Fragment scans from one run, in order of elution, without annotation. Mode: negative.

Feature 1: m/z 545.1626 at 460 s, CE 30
strong (>30%): 164.9043 167.0115 193.9080 194.9153
medium (5-30%): 163.8984 164.9926 178.8834 178.9205 206.9147 249.9352 250.9433 266.9373 377.2718 545.1628

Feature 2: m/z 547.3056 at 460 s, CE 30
strong (>30%): 379.2857
medium (5-30%): 347.2591

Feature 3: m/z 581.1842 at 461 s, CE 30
strong (>30%): 225.0075
medium (5-30%): 125.0242 148.9907 152.9866 163.8966 164.9861 205.9091 206.9158 206.9968 236.9263 243.0179 281.2497 299.0449 581.1841

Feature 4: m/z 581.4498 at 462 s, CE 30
strong (>30%): 225.0074
medium (5-30%): 125.0240 148.9907 152.9873 164.9856 206.9965 236.9253 243.0188 281.2489 299.0445 581.4489
weak (<5%): 122.9758 182.9966

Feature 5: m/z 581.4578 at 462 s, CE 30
strong (>30%): 225.0074
medium (5-30%): 125.0238 152.9863 164.9863 182.9964 206.9966 236.9269 243.0174 281.2488 299.0441
weak (<5%): 122.9751 148.9915

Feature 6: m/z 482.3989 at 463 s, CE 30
strong (>30%): 152.9956 245.0433 246.0468
medium (5-30%): 153.9987 171.0057 227.0316 253.2161 254.2213

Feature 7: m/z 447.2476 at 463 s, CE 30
strong (>30%): 279.2326
medium (5-30%): 277.2184
weak (<5%): 110.9853

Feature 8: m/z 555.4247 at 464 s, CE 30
strong (>30%): 164.9857 225.0071
medium (5-30%): 125.0238 148.9910 152.9856 206.9966 255.2342 299.0449
weak (<5%): 122.9745 134.9751

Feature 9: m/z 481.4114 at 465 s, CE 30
strong (>30%): 152.9955 245.0433
medium (5-30%): 171.0063 227.0327 253.2175

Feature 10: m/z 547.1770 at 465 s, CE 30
strong (>30%): 379.2863
medium (5-30%): 347.2596

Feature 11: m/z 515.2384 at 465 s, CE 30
strong (>30%): 279.2330
medium (5-30%): 347.2572
weak (<5%): 191.0563

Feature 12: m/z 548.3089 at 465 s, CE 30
strong (>30%): 380.2894
medium (5-30%): 348.2623 379.2871

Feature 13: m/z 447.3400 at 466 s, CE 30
strong (>30%): 279.2333

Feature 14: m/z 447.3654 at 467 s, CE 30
strong (>30%): 279.2333

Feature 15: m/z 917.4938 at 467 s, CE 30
strong (>30%): 279.2330 447.2521 917.4956
medium (5-30%): 483.2740

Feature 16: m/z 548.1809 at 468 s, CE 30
strong (>30%): 380.2893
medium (5-30%): 110.9851 164.9047 165.9053 178.8844 179.8849 193.9077 194.9123 195.9162 250.9394 267.9417 379.2865 530.1689 548.1826

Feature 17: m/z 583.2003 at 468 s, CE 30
strong (>30%): 279.2333 583.2026
medium (5-30%): 100.9325 152.9947 166.9835 206.9137 226.0109 227.0044 235.9170 236.9262 447.2538 475.1586 492.1562 517.1686

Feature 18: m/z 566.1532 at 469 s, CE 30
strong (>30%): 193.9081 530.1740
medium (5-30%): 163.8967 177.9124 194.9133 219.9218 235.9172 249.9330 267.9467 279.2343 441.1502 447.2532
weak (<5%): 164.9033 196.8852

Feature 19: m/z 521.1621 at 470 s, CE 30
strong (>30%): 164.9046 178.8848 178.9209 193.9074 194.9157 250.9413
medium (5-30%): 116.9278 154.9439 163.8977 179.8912 210.9100 249.9356 266.9370 267.9485

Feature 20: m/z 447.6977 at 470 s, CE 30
strong (>30%): 279.2332 280.2366
weak (<5%): 279.3407

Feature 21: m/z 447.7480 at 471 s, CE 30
strong (>30%): 279.2330 280.2366

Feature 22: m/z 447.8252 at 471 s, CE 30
strong (>30%): 280.2366
medium (5-30%): 279.2332

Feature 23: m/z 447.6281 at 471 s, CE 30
strong (>30%): 279.2332

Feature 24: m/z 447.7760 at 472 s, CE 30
strong (>30%): 280.2364
medium (5-30%): 279.2332

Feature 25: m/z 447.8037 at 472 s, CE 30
strong (>30%): 280.2365
medium (5-30%): 279.2332
weak (<5%): 280.3444

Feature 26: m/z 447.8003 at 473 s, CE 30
strong (>30%): 280.2368
medium (5-30%): 279.2336

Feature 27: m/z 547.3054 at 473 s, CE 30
strong (>30%): 164.9048 178.8842 193.9078 379.2863
medium (5-30%): 167.0112 178.9210 194.9156 210.9105 249.9351 250.9420 266.9369 347.2598 511.1563 529.1675

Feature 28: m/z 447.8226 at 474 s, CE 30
strong (>30%): 280.2366
medium (5-30%): 279.2331

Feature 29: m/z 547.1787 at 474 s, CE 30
strong (>30%): 164.9050 178.8841 193.9077 194.9156 379.2862
medium (5-30%): 167.0112 178.9209 210.9113 249.9340 250.9413 266.9368 267.9449 529.1708 547.1781

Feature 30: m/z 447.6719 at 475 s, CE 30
strong (>30%): 279.2333
medium (5-30%): 280.2365

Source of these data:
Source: Ipomoea batatas
Mass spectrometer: Shimadzu LCMS-9030
Method: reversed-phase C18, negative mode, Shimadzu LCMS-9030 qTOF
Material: leaves
Extract: 80% methanol
Strain: Blesbok
Sample: number: 1; chromatography: Reversed phase; Shim pack Velox C18 (100 x 2.1 mm, 2.7 um)
Data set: Metabolomic profiles of sweet potato (Ipomoea batatas) cultivars: Insights into biochemical differences
